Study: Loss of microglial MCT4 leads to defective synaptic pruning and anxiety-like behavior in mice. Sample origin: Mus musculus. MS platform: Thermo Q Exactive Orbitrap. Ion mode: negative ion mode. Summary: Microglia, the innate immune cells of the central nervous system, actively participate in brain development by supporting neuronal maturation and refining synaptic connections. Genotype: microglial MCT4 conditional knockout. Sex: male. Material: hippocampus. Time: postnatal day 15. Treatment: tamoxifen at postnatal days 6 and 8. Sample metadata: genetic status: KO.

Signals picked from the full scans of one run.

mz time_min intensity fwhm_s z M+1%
164.963 4.21 1.1e4 17 - -
258.986 4.21 8.3e3 9 - -
369.021 4.21 8.1e3 13 - -
138.997 4.21 5.8e3 17 - -
291.007 4.21 5.7e3 4 - -
276.991 4.21 5.4e3 4 - -
336.963 4.21 5.3e3 5 - -
234.981 4.21 5.1e3 4 - -
230.955 4.21 4.9e3 10 - -
184.915 4.21 4.7e3 7 - -
256.846 4.21 4.0e3 8 - -
322.873 4.21 3.9e3 9 - -
305.023 4.21 3.7e3 2 - -
178.972 4.22 4.7e4 12 - -
162.959 4.22 4.7e4 11 - -
181.008 4.22 4.5e4 8 - -
232.965 4.22 2.6e4 6 - -
198.965 4.22 2.5e4 11 - -
240.945 4.22 2.4e4 23 - -
209.003 4.22 2.0e4 7 - -
178.978 4.22 1.7e4 13 - -
142.995 4.22 1.5e4 12 - -
262.852 4.22 9.5e3 19 - -
260.975 4.22 8.2e3 8 - -
206.897 4.22 7.4e3 6 - -
256.854 4.22 6.3e3 12 - -
157.051 4.22 6.2e3 19 - -
246.959 4.22 5.8e3 7 - -
196.022 4.22 5.7e3 14 - -
256.957 4.22 5.6e3 15 - -
186.938 4.22 5.4e3 11 - -
256.926 4.22 5.1e3 6 - -
222.014 4.22 5.0e3 9 - -
294.903 4.22 4.7e3 4 - -
134.071 4.22 4.5e3 9 - -
128.958 4.22 4.4e3 14 - -
300.952 4.22 4.1e3 4 - -
263.012 4.22 3.4e3 3 - -
78.965 4.22 3.4e3 4 - -
166.992 4.23 4.8e4 7 - -
254.961 4.23 4.4e4 19 - -
204.970 4.23 3.6e4 8 - -
218.949 4.23 2.4e4 7 - -
223.019 4.23 1.9e4 8 - -
214.939 4.23 1.9e4 19 - -
228.931 4.23 1.8e4 8 - -
200.954 4.23 1.4e4 11 - -
194.988 4.23 1.1e4 9 - -
244.970 4.23 1.0e4 6 - -
276.943 4.23 8.2e3 10 - -
184.874 4.23 8.2e3 11 - -
128.979 4.23 7.6e3 11 - -
164.977 4.23 7.6e3 7 - -
102.955 4.23 7.3e3 10 - -
198.931 4.23 6.7e3 7 - -
168.972 4.23 6.7e3 16 - -
244.874 4.23 5.8e3 10 - -
182.874 4.23 5.6e3 13 - -
224.915 4.23 5.5e3 8 - -
177.986 4.23 5.5e3 7 - -
272.958 4.23 4.4e3 3 - -
233.154 4.23 4.4e3 4 - -
282.957 4.23 4.3e3 4 - -
322.948 4.23 4.2e3 7 - -
258.942 4.23 3.7e3 4 - -
272.921 4.23 3.5e3 4 - -
244.896 4.23 2.7e3 5 - -
86.023 4.24 8.5e4 16 1 4
164.956 4.24 3.3e4 11 - -
156.920 4.24 2.9e4 13 - -
152.977 4.24 2.5e4 10 - -
188.938 4.24 2.5e4 9 - -
118.950 4.24 1.5e4 11 - -
146.965 4.24 1.5e4 10 - -
178.902 4.24 1.4e4 13 - -
142.974 4.24 1.1e4 14 - -
138.909 4.24 9.4e3 12 - -
163.966 4.24 9.3e3 15 - -
150.961 4.24 7.4e3 8 - -
144.922 4.24 6.9e3 15 - -
147.066 4.24 6.1e3 21 - -
351.860 4.24 5.6e3 22 - -
248.996 4.24 5.6e3 4 - -
234.932 4.24 4.9e3 19 - -
193.072 4.24 4.6e3 37 - -
242.941 4.24 4.3e3 14 - -
258.852 4.24 4.3e3 20 - -
286.973 4.24 4.2e3 6 - -
177.077 4.24 3.0e3 4 - -
184.949 4.25 2.5e4 11 - -
136.961 4.25 1.3e4 24 - -
122.966 4.25 1.1e4 12 - -
177.982 4.25 9.2e3 19 - -
158.943 4.25 7.1e3 11 - -
181.875 4.25 5.6e3 18 - -
262.927 4.25 5.1e3 4 - -
261.853 4.25 4.3e3 16 - -
94.039 4.25 3.6e3 5 - -
135.029 4.25 6.1e3 19 - -
255.960 4.25 5.2e3 15 - -
264.916 4.25 3.8e3 5 - -
244.905 4.25 2.8e3 4 - -
160.060 4.26 3.7e3 5 - -
314.927 4.27 7.0e3 22 - -
145.086 4.27 5.1e3 4 - -
262.818 4.27 3.3e3 7 - -
119.931 4.27 2.9e3 8 - -
86.023 4.28 9.3e4 5 - -
259.853 4.28 7.7e3 13 - -
260.852 4.28 6.1e3 21 - -
186.876 4.28 4.5e3 8 - -
118.968 4.28 3.7e3 10 - -
116.024 4.29 4.5e3 27 - -
153.066 4.29 4.2e3 16 - -
157.920 4.29 3.6e3 7 - -
101.979 4.29 3.1e3 5 - -
136.039 4.31 3.3e3 5 - -
137.023 4.31 4.5e3 6 - -
80.024 4.31 3.8e3 14 - -
153.021 4.31 3.5e3 11 - -
182.056 4.31 3.0e3 12 - -
233.924 4.32 3.9e3 44 - -
342.797 4.32 3.4e3 4 - -
189.077 4.32 3.4e3 2 - -
300.912 4.33 4.6e3 13 - -
242.867 4.33 4.4e3 6 - -
116.932 4.34 7.2e3 11 - -
334.797 4.34 3.9e3 30 - -
149.059 4.34 3.6e3 8 - -
207.998 4.34 3.4e3 5 - -
290.893 4.34 3.3e3 6 - -
192.957 4.34 3.0e3 8 - -
311.013 4.35 3.6e3 18 - -
147.029 4.37 4.3e3 11 - -
176.928 4.37 2.8e3 2 - -
142.981 4.38 5.1e3 35 - -
318.847 4.40 3.4e3 14 - -
135.030 4.41 8.1e3 17 - -
134.895 4.41 5.9e3 12 - -
154.995 4.41 3.6e3 5 - -
114.038 4.41 3.5e3 4 - -
266.862 4.41 3.1e3 16 - -
142.061 4.41 3.1e3 5 - -
172.949 4.41 2.9e3 12 - -
169.122 4.42 3.7e3 6 - -
130.058 4.42 3.4e3 33 - -
123.038 4.42 2.8e3 3 - -
98.023 4.43 9.5e4 18 - -
91.029 4.43 8.6e4 28 - -
145.051 4.44 6.7e3 12 - -
137.045 4.44 4.7e3 20 - -
269.861 4.44 4.7e3 24 - -
154.994 4.44 4.2e3 5 - -
153.021 4.44 4.0e3 3 - -
93.027 4.44 4.0e3 22 - -
167.070 4.44 3.5e3 10 - -
129.065 4.44 3.4e3 7 - -
99.055 4.44 3.1e3 8 - -
194.897 4.44 4.9e3 5 - -
200.985 4.44 3.7e3 21 - -
217.988 4.44 2.9e3 3 - -
222.014 4.44 2.6e3 4 - -
115.002 4.45 6.2e3 14 - -
270.860 4.45 3.9e3 14 - -
112.954 4.45 3.5e3 8 - -
256.865 4.45 3.2e3 28 - -
195.909 4.45 3.2e3 6 - -
336.795 4.45 3.1e3 7 - -
162.018 4.47 4.1e3 12 - -
184.072 4.47 3.3e3 4 - -
389.309 4.48 3.5e3 5 - -
139.014 4.50 3.3e3 6 - -
341.108 4.50 3.0e3 4 - -
92.024 4.51 6.7e4 6 - -
210.921 4.51 2.8e3 4 - -
106.013 4.51 2.8e3 4 - -
261.853 4.51 2.8e3 3 - -
142.977 4.51 2.7e3 7 - -
250.866 4.52 3.2e3 8 - -
187.009 4.52 2.9e3 5 - -
75.007 4.53 8.9e4 21 - -
161.889 4.53 5.2e3 10 - -
153.066 4.53 4.1e3 31 - -
170.056 4.53 3.8e3 27 - -
100.932 4.53 3.6e3 4 - -
339.796 4.53 3.6e3 8 - -
241.217 4.53 3.4e3 15 - -
141.010 4.53 3.2e3 8 - -
80.024 4.53 3.1e3 7 - -
125.071 4.53 2.8e3 6 - -
98.023 4.54 9.4e4 7 - -
96.971 4.54 6.1e3 6 - -
254.906 4.54 4.6e3 30 - -
153.021 4.54 3.9e3 6 - -
182.056 4.54 3.5e3 8 - -
123.044 4.54 3.3e3 27 - -
194.897 4.55 5.0e3 12 - -
317.922 4.55 3.8e3 24 - -
168.998 4.55 3.2e3 8 - -
176.928 4.55 3.0e3 7 - -
172.949 4.56 3.2e3 4 - -
233.978 4.56 2.7e3 13 - -
130.956 4.56 3.3e3 5 - -
199.896 4.56 2.9e3 3 - -
144.029 4.56 2.8e3 5 - -
180.940 4.56 2.8e3 4 - -
142.061 4.56 2.7e3 5 - -
101.059 4.57 3.6e4 52 - -
145.051 4.57 5.6e3 9 - -
181.875 4.57 2.9e3 8 - -
116.958 4.58 3.8e3 6 - -
157.050 4.58 3.5e3 3 - -
135.029 4.59 6.3e3 10 - -
100.998 4.60 6.0e4 3 - -
99.990 4.60 7.3e3 25 - -
80.000 4.60 5.7e3 6 - -
154.994 4.60 3.6e3 7 - -
162.887 4.61 6.4e3 13 - -
83.026 4.61 4.2e3 6 - -
351.860 4.61 3.5e3 4 - -
144.055 4.62 4.1e3 15 - -
125.071 4.63 3.6e3 6 - -
159.938 4.63 2.8e3 7 - -
139.013 4.63 2.8e3 5 - -
161.888 4.64 4.6e3 5 - -
270.860 4.64 3.8e3 14 - -
153.054 4.64 3.3e3 5 - -
137.054 4.64 2.9e3 8 - -
220.913 4.64 2.7e3 4 - -
135.030 4.65 7.3e3 7 - -
115.002 4.65 5.3e3 5 - -
80.024 4.65 3.6e3 7 - -
162.099 4.65 3.0e3 5 - -
116.024 4.66 3.6e3 3 - -
156.040 4.66 3.5e3 11 - -
266.862 4.66 3.4e3 6 - -
242.941 4.66 2.7e3 8 - -
96.959 4.67 7.9e4 11 - -
145.051 4.67 4.9e3 5 - -
114.055 4.67 4.1e3 17 - -
187.071 4.67 3.8e3 18 - -
130.956 4.67 3.6e3 14 - -
189.077 4.67 3.3e3 14 - -
176.928 4.67 3.3e3 4 - -
175.952 4.67 2.8e3 3 - -
173.056 4.68 4.4e3 10 - -
92.973 4.68 2.7e3 8 - -
193.910 4.68 3.4e3 7 - -
235.100 4.68 3.0e3 6 - -
163.095 4.68 2.9e3 4 - -
172.141 4.68 2.8e3 15 - -
116.923 4.69 7.3e3 13 - -
99.055 4.69 3.7e3 14 - -
153.021 4.69 3.4e3 18 - -
134.895 4.69 3.3e3 16 - -
313.931 4.69 3.3e3 19 - -
75.026 4.69 2.9e3 19 - -
140.070 4.69 2.6e3 3 - -
159.101 4.70 2.6e3 5 - -
115.002 4.71 5.2e3 8 - -
157.050 4.71 3.1e3 5 - -
341.108 4.71 3.0e3 13 - -
183.102 4.71 2.9e3 14 - -
151.061 4.71 2.8e3 11 - -
246.981 4.72 3.0e3 7 - -
277.874 4.72 2.8e3 7 - -
276.942 4.72 2.8e3 4 - -
254.906 4.73 4.1e3 9 - -
129.065 4.73 3.0e3 16 - -
351.860 4.73 2.9e3 6 - -
255.960 4.73 2.7e3 4 - -
135.030 4.74 5.2e3 4 - -
83.032 4.74 3.1e3 4 - -
80.000 4.74 4.0e3 3 - -
236.992 4.75 3.0e3 4 - -
259.853 4.75 2.9e3 5 - -
116.932 4.76 4.9e3 3 - -
128.070 4.76 3.4e3 10 - -
299.098 4.79 2.7e3 7 - -
170.056 4.80 3.6e3 9 - -
154.994 4.80 3.3e3 5 - -
288.899 4.80 3.2e3 7 - -
175.952 4.80 2.9e3 7 - -
167.019 4.80 2.7e3 4 - -
115.002 4.81 5.6e3 6 - -
165.040 4.81 3.1e3 9 - -
158.943 4.81 2.9e3 13 - -
161.889 4.82 3.5e3 17 - -
176.894 4.82 3.2e3 5 - -
83.026 4.83 3.7e3 4 - -
163.095 4.83 3.2e3 11 - -
80.024 4.84 3.4e3 12 - -
126.904 4.84 3.2e3 4 - -
195.909 4.84 3.0e3 5 - -
168.040 4.84 3.0e3 8 - -
139.075 4.84 3.0e3 4 - -
212.988 4.84 2.8e3 5 - -
157.050 4.84 2.8e3 6 - -
256.854 4.84 2.8e3 7 - -
98.023 4.85 9.5e4 9 - -
96.959 4.85 7.2e4 8 - -
116.923 4.85 6.3e3 13 - -
130.058 4.85 3.5e3 5 - -
100.022 4.85 2.8e3 5 - -
151.039 4.86 4.0e3 26 - -
101.979 4.86 3.2e3 22 - -
80.000 4.87 3.1e3 12 - -
135.030 4.87 8.8e3 5 - -
91.029 4.88 5.8e4 2 - -
100.990 4.88 3.1e3 6 - -
161.045 4.88 3.0e3 10 - -
213.149 4.88 2.8e3 6 - -
187.071 4.88 2.8e3 6 - -
137.045 4.89 4.3e3 15 - -
114.037 4.89 2.9e3 7 - -
244.971 4.89 2.8e3 5 - -
154.994 4.90 3.3e3 3 - -
116.923 4.91 5.5e3 8 - -
115.002 4.91 4.7e3 6 - -
182.056 4.91 3.9e3 18 - -
123.007 4.91 2.6e3 9 - -
276.942 4.91 2.6e3 2 - -
179.056 4.94 4.0e3 9 - -
162.018 4.94 3.6e3 17 - -
